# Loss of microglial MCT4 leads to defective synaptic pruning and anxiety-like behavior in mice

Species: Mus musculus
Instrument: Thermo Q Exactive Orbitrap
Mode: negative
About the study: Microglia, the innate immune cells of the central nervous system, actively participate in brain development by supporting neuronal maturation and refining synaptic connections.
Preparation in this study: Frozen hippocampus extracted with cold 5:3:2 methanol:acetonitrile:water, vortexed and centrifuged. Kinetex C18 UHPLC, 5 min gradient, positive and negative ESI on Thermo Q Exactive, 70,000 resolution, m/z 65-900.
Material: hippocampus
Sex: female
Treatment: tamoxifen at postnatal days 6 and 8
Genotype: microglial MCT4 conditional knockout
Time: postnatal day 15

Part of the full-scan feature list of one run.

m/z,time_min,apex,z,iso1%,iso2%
235.073,3.25,1.3e4,-,-,-
251.105,3.25,1.3e4,-,-,-
176.020,3.25,1.1e4,-,-,-
250.084,3.25,1.1e4,-,-,-
160.033,3.25,9.7e3,-,-,-
278.116,3.25,9.5e3,-,-,-
255.100,3.25,8.6e3,-,-,-
203.093,3.25,7.5e3,-,-,-
135.066,3.26,3.7e4,-,-,-
134.071,3.26,2.8e4,-,-,-
148.061,3.26,2.7e4,-,-,-
105.959,3.26,1.8e4,-,-,-
240.100,3.26,1.5e4,-,-,-
116.932,3.26,1.2e4,-,-,-
191.093,3.26,9.5e3,-,-,-
226.073,3.26,9.0e3,-,-,-
254.116,3.26,8.3e3,-,-,-
444.244,3.26,7.9e3,-,-,-
214.109,3.26,7.9e3,-,-,-
241.120,3.26,7.1e3,-,-,-
216.853,3.26,7.1e3,-,-,-
202.109,3.26,6.8e3,-,-,-
213.015,3.28,7.7e3,-,-,-
173.033,3.28,7.4e3,-,-,-
789.526,3.28,6.4e3,-,-,-
170.046,3.30,8.3e4,-,-,-
182.046,3.30,6.3e4,-,-,-
169.051,3.30,5.0e4,-,-,-
168.030,3.30,4.3e4,-,-,-
140.024,3.30,3.2e4,-,-,-
197.057,3.30,3.1e4,-,-,-
211.073,3.30,3.1e4,-,-,-
184.025,3.30,2.9e4,-,-,-
252.100,3.30,2.6e4,-,-,-
135.019,3.30,2.5e4,-,-,-
185.082,3.30,2.4e4,-,-,-
209.057,3.30,2.2e4,-,-,-
160.025,3.30,2.2e4,-,-,-
190.072,3.30,2.1e4,-,-,-
201.088,3.30,2.1e4,-,-,-
212.057,3.30,2.0e4,-,-,-
162.030,3.30,1.9e4,-,-,-
213.052,3.30,1.9e4,-,-,-
158.071,3.30,1.8e4,-,-,-
190.036,3.30,1.6e4,-,-,-
199.036,3.30,1.5e4,-,-,-
226.084,3.30,1.5e4,-,-,-
229.084,3.30,1.3e4,-,-,-
221.057,3.30,1.3e4,-,-,-
224.068,3.30,1.1e4,-,-,-
215.068,3.30,1.0e4,-,-,-
195.067,3.30,9.2e3,-,-,-
187.097,3.30,7.1e3,-,-,-
186.077,3.31,1.0e5,-,-,-
145.014,3.31,1.0e5,-,-,-
132.019,3.31,9.6e4,-,-,-
136.050,3.31,8.5e4,-,-,-
94.003,3.31,8.4e4,-,-,-
133.014,3.31,8.3e4,-,-,-
80.000,3.31,8.0e4,-,-,-
161.046,3.31,8.0e4,-,-,-
148.050,3.31,7.8e4,-,-,-
163.061,3.31,7.6e4,-,-,-
89.013,3.31,7.2e4,-,-,-
144.019,3.31,7.1e4,-,-,-
146.035,3.31,7.1e4,-,-,-
119.024,3.31,7.1e4,-,-,-
156.030,3.31,6.9e4,-,-,-
174.041,3.31,6.6e4,-,-,-
105.044,3.31,6.6e4,-,-,-
119.035,3.31,6.5e4,-,-,-
82.028,3.31,6.4e4,-,-,-
184.062,3.31,6.3e4,-,-,-
149.046,3.31,6.2e4,-,-,-
198.078,3.31,6.0e4,-,-,-
123.030,3.31,5.9e4,-,-,-
103.016,3.31,5.8e4,-,-,-
213.089,3.31,5.7e4,-,-,-
142.015,3.31,5.6e4,-,-,-
225.089,3.31,5.4e4,-,-,-
146.046,3.31,5.2e4,-,-,-
130.027,3.31,4.7e4,-,-,-
97.039,3.31,4.6e4,-,-,-
163.025,3.31,4.5e4,-,-,-
96.055,3.31,4.5e4,-,-,-
186.041,3.31,4.4e4,-,-,-
138.066,3.31,4.4e4,-,-,-
150.066,3.31,4.3e4,-,-,-
200.093,3.31,4.3e4,-,-,-
146.071,3.31,4.2e4,-,-,-
133.998,3.31,4.2e4,-,-,-
138.030,3.31,4.0e4,-,-,-
80.024,3.31,3.9e4,-,-,-
123.019,3.31,3.7e4,-,-,-
121.014,3.31,3.7e4,-,-,-
174.077,3.31,3.7e4,-,-,-
121.039,3.31,3.7e4,-,-,-
128.011,3.31,3.7e4,-,-,-
111.018,3.31,3.7e4,-,-,-
79.029,3.31,3.6e4,-,-,-
